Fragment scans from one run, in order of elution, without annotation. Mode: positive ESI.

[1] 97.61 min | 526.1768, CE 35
strong (>30%): 277.3317 441.1467 449.1145 451.4857 463.0942 465.5560 489.4293 507.2338 508.2615 509.2709
medium (5-30%): 305.3678 307.2709 308.2277 393.6703 406.2289 421.4835 466.4144 480.4504

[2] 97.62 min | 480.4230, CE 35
strong (>30%): 422.3830 423.3701 462.3830 463.2262
medium (5-30%): 193.0985 266.1266 278.8732 281.3239 324.2840 333.3824 337.2623 363.1140 375.9053 393.2134 418.2296 420.1832 434.3211 444.4465

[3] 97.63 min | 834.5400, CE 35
strong (>30%): 539.4211 561.2240 573.4917 591.3100 799.4638 817.2623
medium (5-30%): 313.3366 335.2711 353.3024 505.2996 583.7516 588.8949 662.4388 732.3477 745.1920 763.2468 773.8063 781.5997

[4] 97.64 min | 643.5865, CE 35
strong (>30%): 459.2249 474.3355 536.7570 583.5911 608.8504 626.7604 627.6049
medium (5-30%): 238.8232 258.0357 312.1171 391.4145 440.4243 447.0744 516.4503 547.1959 552.1194 598.6088 609.6144

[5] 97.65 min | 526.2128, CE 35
strong (>30%): 507.3271 508.3198 509.1180
medium (5-30%): 237.2360 295.2294 335.2440 367.3652 381.2300 408.2220 425.4000 436.4570 438.3524 440.4954 463.1448 466.0843 487.9818 490.4718 494.6994

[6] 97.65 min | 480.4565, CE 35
strong (>30%): 348.3062 393.3045 418.2754 420.3712 461.7169 462.4382 463.2760
medium (5-30%): 280.0568 290.2586 325.0148 336.2618 350.3234 363.2767 379.0259 422.2903 423.3800 426.9312 435.3451

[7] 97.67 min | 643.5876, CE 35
strong (>30%): 459.1286 609.0414 626.4713
medium (5-30%): 221.9617 293.1981 308.0605 325.2818 337.2337 340.3730 373.1636 452.6694 491.4229 541.6700 555.6492 570.4388 583.8920 587.4124 627.4022

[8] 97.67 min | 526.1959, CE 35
strong (>30%): 394.0990 463.3439 507.4634 508.6923
medium (5-30%): 304.1234 320.2380 338.0334 349.1311 375.4077 412.2230 438.1414 445.4798 459.5402 464.3394 468.4969 477.3918 484.5533 491.4219

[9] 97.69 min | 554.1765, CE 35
strong (>30%): 295.2011 423.4665 435.4968 465.3180 493.2401 494.4896 495.3817 508.3544 518.5076 535.3544 536.3807 537.4641
medium (5-30%): 344.2441 397.4677 490.1331 491.2200 504.7279 509.3039

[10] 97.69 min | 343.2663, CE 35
strong (>30%): 325.3344
medium (5-30%): 254.9881 324.3991
weak (<5%): 109.0395 111.0437 122.9061 134.9239 153.1535 169.1448 189.1139 211.0947 225.2261 241.2412 269.2032 297.1538 306.9620 308.1720 326.3775

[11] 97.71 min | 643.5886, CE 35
strong (>30%): 325.2673 328.8559 381.2631 397.1937 499.4047 513.2671 557.2397 569.3487 583.4785 585.7426 593.4127 607.2733 625.2125 625.8478 626.6583
medium (5-30%): 437.4600 555.4816 597.4173

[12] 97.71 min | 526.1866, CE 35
strong (>30%): 337.0872 349.0095 468.2922 477.2416 480.1584 507.5155 509.2483
medium (5-30%): 180.9762 235.0945 245.2055 253.2523 257.2499 288.7563 306.9747 321.1954 352.0555 484.5508 508.3212

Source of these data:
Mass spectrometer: LTQ-FT (Thermo Fisher Scientific)
This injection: blank injection
Project: LC-MS analysis of parsley
